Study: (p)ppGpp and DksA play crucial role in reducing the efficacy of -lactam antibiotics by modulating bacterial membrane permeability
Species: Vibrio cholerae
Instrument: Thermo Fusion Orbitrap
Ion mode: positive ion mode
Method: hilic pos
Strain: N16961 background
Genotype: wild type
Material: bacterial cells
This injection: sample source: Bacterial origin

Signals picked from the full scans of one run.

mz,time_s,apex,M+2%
556.6269,314,1.1e4,-
396.7826,314,1.1e4,-
616.5828,314,1.1e4,-
526.6762,314,1.0e4,-
246.1449,314,1.0e4,-
435.7806,314,9.7e3,-
528.6737,314,6.9e3,-
289.2374,314,6.1e3,-
318.8551,316,6.4e4,-
113.1074,316,5.4e4,-
298.8706,316,4.2e4,-
394.7851,316,3.4e4,-
260.1605,316,2.3e4,-
302.8812,316,2.1e4,-
307.9182,316,1.2e4,-
614.7211,316,1.2e4,-
172.1696,316,1.0e4,-
525.2808,316,8.9e3,-
304.8785,316,8.8e3,-
598.7473,316,7.7e3,-
390.9441,318,9.3e4,-
428.9000,318,8.6e4,-
296.8732,318,8.2e4,-
104.0530,318,5.4e4,-
506.9468,318,4.8e4,-
306.9956,318,4.7e4,-
280.8992,318,4.7e4,-
408.9162,318,3.6e4,-
450.8820,318,3.5e4,-
233.1496,318,3.1e4,-
468.8538,318,2.9e4,-
650.8338,318,2.7e4,-
269.0397,318,2.6e4,-
540.7885,318,2.5e4,-
666.8073,318,2.5e4,-
323.8922,318,2.4e4,-
556.7625,318,2.4e4,-
412.9261,318,2.1e4,-
542.7858,318,1.9e4,-
225.9701,318,1.8e4,-
226.0023,318,1.8e4,-
374.9702,318,1.8e4,-
558.7599,318,1.8e4,-
190.9927,318,1.7e4,-
430.8981,318,1.7e4,-
158.0812,318,1.7e4,-
324.9677,318,1.6e4,-
396.9022,318,1.6e4,-
286.1762,318,1.2e4,-
524.8147,318,1.1e4,-
264.9253,318,9.9e3,-
118.0322,318,9.0e3,-
690.6509,318,8.5e3,-
600.7444,318,6.5e3,-
209.9961,318,6.1e3,-
244.9225,320,6.2e4,-
336.8266,320,5.4e4,-
392.7877,320,4.0e4,-
434.3127,320,2.6e4,-
162.1125,320,2.1e4,-
282.8965,320,1.8e4,-
188.1281,320,1.7e4,-
120.0479,320,1.6e4,-
313.1143,320,1.5e4,-
376.8138,320,1.4e4,-
412.7566,320,1.4e4,-
616.7184,320,1.3e4,-
338.8245,320,1.2e4,-
300.8685,320,6.9e3,-
162.0761,321,9.1e4,-
300.2778,321,5.7e4,-
410.7591,321,3.7e4,-
320.8526,321,3.2e4,-
482.6941,321,2.1e4,-
558.6243,321,1.8e4,-
230.0958,321,1.7e4,-
152.1071,321,1.7e4,-
361.8481,321,1.5e4,-
544.6474,321,1.5e4,-
665.3174,321,1.2e4,-
175.1078,321,1.1e4,-
228.9486,321,1.1e4,-
134.0812,321,9.9e3,-
416.8791,321,9.4e3,-
450.7462,321,8.3e3,-
256.2635,321,6.6e3,-
286.2378,321,6.4e3,-
524.6789,321,6.4e3,-
206.1023,321,6.1e3,-
400.9051,323,8.9e3,-
178.1227,323,8.9e3,-
382.7642,323,8.9e3,-
212.1758,323,6.2e3,-
384.1532,325,3.7e4,-
194.9457,325,2.6e4,-
398.1690,325,2.4e4,-
232.9016,325,2.2e4,-
306.8342,325,2.0e4,-
268.8782,325,1.8e4,-
422.1090,325,1.7e4,-
297.2399,325,1.4e4,-
380.7667,325,1.1e4,-
366.7901,325,1.1e4,-
308.8317,325,1.1e4,-
299.9026,325,1.1e4,-
252.9043,325,1.1e4,-
222.7960,325,9.7e3,-
195.1229,325,8.6e3,-
235.1904,325,7.0e3,-
315.1916,325,6.9e3,-
468.5818,327,3.2e4,-
484.5558,327,2.5e4,-
392.6518,327,2.2e4,-
414.6181,327,1.7e4,-
398.6439,327,1.6e4,-
221.0422,327,1.5e4,-
283.1653,327,1.3e4,-
339.1318,327,1.3e4,-
558.4887,327,1.2e4,-
364.7928,327,1.2e4,-
301.1758,327,1.1e4,-
373.8347,327,1.0e4,-
406.1111,327,9.8e3,-
417.2344,327,8.5e3,-
530.5351,327,8.3e3,-
173.1285,327,8.2e3,-
268.8314,327,7.6e3,-
474.5739,327,7.6e3,-
450.6109,327,6.4e3,-
200.1839,327,6.3e3,-
262.7580,329,8.2e4,-
336.6907,329,7.1e4,-
239.1060,329,6.5e4,-
479.1873,329,6.0e4,-
338.6880,329,4.9e4,-
394.6492,329,3.8e4,-
264.7555,329,3.7e4,-
410.6233,329,3.4e4,-
470.5790,329,3.3e4,-
396.6465,329,3.1e4,-
412.6206,329,2.8e4,-
223.9722,329,2.3e4,-
138.0550,329,2.3e4,-
130.0500,329,2.2e4,-
297.9048,329,1.9e4,-
118.1227,329,1.9e4,-
488.5505,329,1.6e4,-
618.4444,329,1.4e4,-
380.6724,329,1.3e4,-
562.4830,329,1.2e4,-
347.7358,329,1.1e4,-
526.5405,329,1.1e4,-
269.1608,329,1.0e4,-
371.8374,329,1.0e4,-
616.4470,329,1.0e4,-
437.6423,329,9.7e3,-
207.9983,329,9.3e3,-
281.9309,329,9.2e3,-
634.4184,329,9.1e3,-
692.3770,329,9.0e3,-
636.4158,329,8.8e3,-
345.7385,329,8.5e3,-
306.7399,329,7.4e3,-
298.7258,329,6.3e3,-
260.7609,330,7.5e4,-
130.0863,330,5.3e4,-
334.6934,330,5.1e4,-
320.7167,330,4.8e4,-
517.1431,330,4.3e4,-
244.7869,330,4.0e4,-
318.7195,330,3.5e4,-
486.5532,330,2.7e4,-
74.0238,330,2.4e4,-
544.5117,330,2.1e4,-
297.9412,330,2.1e4,-
106.0500,330,2.0e4,-
560.4857,330,1.8e4,-
542.5144,330,1.7e4,-
88.0395,330,1.6e4,-
546.5090,330,1.4e4,-
466.5844,330,1.3e4,-
224.0086,330,1.3e4,-
364.8537,330,1.2e4,-
213.1234,330,1.1e4,-
482.5586,330,1.0e4,-
602.4702,330,9.2e3,-
188.1645,330,8.9e3,-
421.6684,330,8.6e3,-
266.7530,330,8.0e3,-
548.5067,330,6.0e3,-
193.9980,332,7.4e4,-
198.0874,332,5.4e4,-
178.0241,332,2.5e4,-
376.8579,332,2.1e4,-
448.7930,332,1.8e4,-
432.8190,332,1.7e4,-
200.9967,332,1.3e4,-
528.5377,332,1.2e4,-
620.4418,332,1.1e4,-
361.7124,332,1.0e4,-
